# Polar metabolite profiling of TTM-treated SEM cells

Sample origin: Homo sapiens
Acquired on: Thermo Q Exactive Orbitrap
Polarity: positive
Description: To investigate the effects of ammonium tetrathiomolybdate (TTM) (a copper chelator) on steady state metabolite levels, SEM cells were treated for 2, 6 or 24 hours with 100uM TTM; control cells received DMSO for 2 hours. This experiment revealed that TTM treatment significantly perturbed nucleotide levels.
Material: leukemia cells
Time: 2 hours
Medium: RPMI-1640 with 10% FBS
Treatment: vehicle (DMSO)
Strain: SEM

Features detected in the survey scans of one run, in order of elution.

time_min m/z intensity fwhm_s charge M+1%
6.65 310.113 1.2e5 15 - -
6.65 312.072 1.2e5 8 - -
6.65 289.093 1.2e5 17 - -
6.67 241.083 7.1e5 15 - -
6.67 190.108 6.4e5 30 - -
6.67 158.045 6.2e5 14 - -
6.67 205.119 4.0e5 10 - -
6.67 200.092 4.0e5 16 - -
6.67 266.078 2.3e5 10 - -
6.67 140.071 1.9e5 39 - -
6.67 308.098 1.9e5 34 - -
6.67 258.062 1.8e5 23 - -
6.67 350.145 1.8e5 15 - -
6.67 368.098 1.4e5 21 - -
6.67 360.130 1.3e5 28 - -
6.67 208.061 1.2e5 12 - -
6.67 371.109 1.2e5 16 - -
6.67 208.082 1.2e5 27 - -
6.67 317.098 1.0e5 12 - -
6.68 248.113 5.9e5 36 - -
6.68 142.098 4.3e5 36 - -
6.68 277.104 1.3e5 12 - -
6.70 195.038 9.0e5 20 - -
6.70 130.087 2.5e5 39 - -
6.70 560.000 1.8e5 14 - -
6.70 318.082 1.4e5 20 - -
6.72 121.040 8.8e5 16 - -
6.72 211.012 1.8e5 13 - -
6.72 157.055 1.5e5 12 - -
6.74 139.087 7.4e5 17 - -
6.74 296.077 2.9e5 21 - -
6.74 118.050 1.7e5 27 - -
6.74 284.198 1.5e5 29 - -
6.74 272.125 1.5e5 20 - -
6.74 171.041 1.4e5 9 - -
6.74 410.131 1.3e5 17 - -
6.76 191.103 9.1e5 24 - -
6.76 285.109 8.1e5 24 - -
6.76 161.093 7.9e5 34 - -
6.76 196.061 7.5e5 30 - -
